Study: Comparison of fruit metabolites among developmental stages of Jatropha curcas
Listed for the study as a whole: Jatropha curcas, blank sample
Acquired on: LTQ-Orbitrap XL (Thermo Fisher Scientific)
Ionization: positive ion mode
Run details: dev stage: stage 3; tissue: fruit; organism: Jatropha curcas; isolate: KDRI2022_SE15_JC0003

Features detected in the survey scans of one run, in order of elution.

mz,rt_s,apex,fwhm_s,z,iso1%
235.185,665,6.8e4,47,-,-
141.091,665,4.2e4,45,-,-
153.016,665,3.9e4,10,-,-
551.351,667,1.8e5,220,2,74
179.013,667,9.9e4,164,-,-
219.134,667,7.7e4,14,-,-
235.169,667,4.2e4,92,-,-
310.016,667,3.7e4,42,-,-
564.268,670,4.5e4,22,-,-
134.987,672,2.6e5,167,-,-
546.278,672,7.5e4,16,-,-
102.013,672,6.2e4,122,-,-
300.290,674,8.2e4,150,-,-
411.700,674,6.6e4,22,2,32
218.060,676,1.6e5,169,-,-
834.407,676,8.3e4,26,-,-
223.020,676,4.7e4,26,-,-
159.102,680,3.7e4,54,-,-
1118.723,682,1.9e5,318,-,-
181.011,682,8.5e4,120,-,-
141.091,682,4.7e4,54,-,-
563.933,684,5.6e4,55,-,-
116.976,684,3.9e4,18,-,-
235.175,688,6.4e4,39,-,-
1120.729,690,5.8e4,70,-,-
235.185,690,5.5e4,72,-,-
176.055,690,4.2e4,14,-,-
279.159,692,4.0e4,375,-,-
229.155,694,9.8e4,41,-,-
182.985,694,9.8e4,164,-,-
230.102,694,4.4e4,88,-,-
189.123,694,4.3e4,14,-,-
264.071,694,3.9e4,8,-,-
260.160,694,3.9e4,15,-,-
361.064,696,9.6e4,10,-,-
315.040,696,8.2e4,10,-,-
449.098,696,7.3e4,8,-,-
233.150,696,6.9e4,10,-,-
102.090,696,5.0e4,23,-,-
421.122,696,4.7e4,10,-,-
133.050,696,4.6e4,15,-,-
361.046,696,3.9e4,8,-,-
489.146,698,1.5e5,8,-,-
139.050,698,1.4e5,11,-,-
190.071,698,9.5e4,11,-,-
162.529,698,8.0e4,6,-,-
513.104,698,7.2e4,8,-,-
183.042,698,6.9e4,14,-,-
171.534,698,6.7e4,10,-,-
147.065,700,4.6e4,13,-,-
132.105,702,4.6e4,11,-,-
177.034,704,4.5e5,13,-,-
127.039,704,4.4e5,57,-,-
102.034,704,5.8e4,66,-,-
256.235,704,4.3e4,13,-,-
193.068,706,2.6e5,10,2,14
269.211,706,5.5e4,80,-,-
212.092,708,4.2e4,9,-,-
323.055,710,1.2e5,15,-,-
553.596,710,5.4e4,31,-,-
415.449,710,4.3e4,19,-,-
249.055,711,1.9e5,15,-,-
279.029,711,1.5e5,11,-,-
207.008,711,1.0e5,11,-,-
321.076,711,9.0e4,9,-,-
441.082,711,6.4e4,9,-,-
248.035,711,6.2e4,17,-,-
188.997,711,5.4e4,15,-,-
235.021,711,4.7e4,19,-,-
213.980,711,4.0e4,11,-,-
263.016,711,3.8e4,11,-,-
230.024,713,2.7e5,15,1,7
165.055,713,1.3e5,11,-,-
161.081,713,5.3e4,11,-,-
143.070,713,5.0e4,15,-,-
227.139,713,4.3e4,15,-,-
188.055,715,2.5e5,15,-,-
260.160,715,6.6e4,8,-,-
120.024,715,4.9e4,55,-,-
247.165,715,4.3e4,8,-,-
320.182,715,3.8e4,10,-,-
170.045,715,3.7e4,17,-,-
295.079,715,3.7e4,13,-,-
177.034,717,4.4e5,21,-,-
219.134,717,7.2e4,12,-,-
235.175,717,5.1e4,23,-,-
276.155,717,4.7e4,8,-,-
314.269,717,4.5e4,132,-,-
185.117,717,4.3e4,46,-,-
193.132,719,4.3e5,10,2,13
247.129,719,9.2e4,10,-,-
411.951,719,8.1e4,36,-,-
318.166,719,6.3e4,10,-,-
236.089,719,5.3e4,163,-,-
546.613,719,4.6e4,42,-,-
143.107,719,3.7e4,70,-,-
190.995,721,5.5e4,100,-,-
704.224,721,4.1e4,26,-,-
258.145,721,4.1e4,13,-,-
348.070,723,2.2e5,8,-,-
